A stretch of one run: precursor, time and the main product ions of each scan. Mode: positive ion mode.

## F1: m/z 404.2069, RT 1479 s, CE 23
MAJOR [10-100%]: 52.9290, 83.0945, 112.0996, 169.0044, 209.7760, 256.3153, 267.2306, 353.9424

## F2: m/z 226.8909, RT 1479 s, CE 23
MAJOR [10-100%]: 148.8306, 204.1682, 205.0288

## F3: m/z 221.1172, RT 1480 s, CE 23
MINOR [0-10%]: 75.9204, 163.0884, 165.0541
MAJOR [10-100%]: 90.9765, 221.1171

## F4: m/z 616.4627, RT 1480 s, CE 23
MAJOR [10-100%]: 197.1580, 228.9727, 245.9052, 306.8562, 336.3830, 519.0952, 616.4614

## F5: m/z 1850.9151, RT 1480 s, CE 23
MAJOR [10-100%]: 186.7175, 202.0895, 255.0688, 358.8052, 382.4664, 423.7174, 642.7693, 727.2548, 792.1649, 810.6545, 874.5466, 1108.0159, 1109.3378

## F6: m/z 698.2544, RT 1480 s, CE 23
MAJOR [10-100%]: 88.9782, 197.0800, 221.0851, 228.9710, 369.1208

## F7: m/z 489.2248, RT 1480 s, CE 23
MINOR [0-10%]: 85.0094, 86.0268, 259.8520, 291.8239, 315.7973, 323.8867, 348.1227, 358.1013
MAJOR [10-100%]: 489.2250

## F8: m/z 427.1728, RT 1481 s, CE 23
MAJOR [10-100%]: 52.9226, 82.9804, 88.9782, 127.0107, 152.0312, 163.8300, 197.9274, 233.1364, 427.1743

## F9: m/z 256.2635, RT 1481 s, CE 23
MINOR [0-10%]: 92.0204
MAJOR [10-100%]: 256.2634

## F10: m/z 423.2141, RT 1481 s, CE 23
MINOR [0-10%]: 105.0758, 172.9323
MAJOR [10-100%]: 202.0894, 423.2133

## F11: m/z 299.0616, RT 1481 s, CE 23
MAJOR [10-100%]: 103.1024, 202.0894, 207.9564, 225.1277, 228.9685, 277.9525, 299.0625

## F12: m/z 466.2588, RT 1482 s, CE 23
MAJOR [10-100%]: 106.0236, 178.9923, 369.2832, 372.2868

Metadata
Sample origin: Homo sapiens
Acquired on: Thermo Orbitrap Exploris 240
Study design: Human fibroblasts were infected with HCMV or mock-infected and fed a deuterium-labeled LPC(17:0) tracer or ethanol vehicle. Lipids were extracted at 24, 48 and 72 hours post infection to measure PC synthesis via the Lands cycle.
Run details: material: cultured fibroblast cells; time: 24 hours post infection; strain: HFF-hTERT fibroblasts; treatment: HCMV infection (TB40/E-GFP); sample source: Primary human fibroblast cells (HFF)
Project: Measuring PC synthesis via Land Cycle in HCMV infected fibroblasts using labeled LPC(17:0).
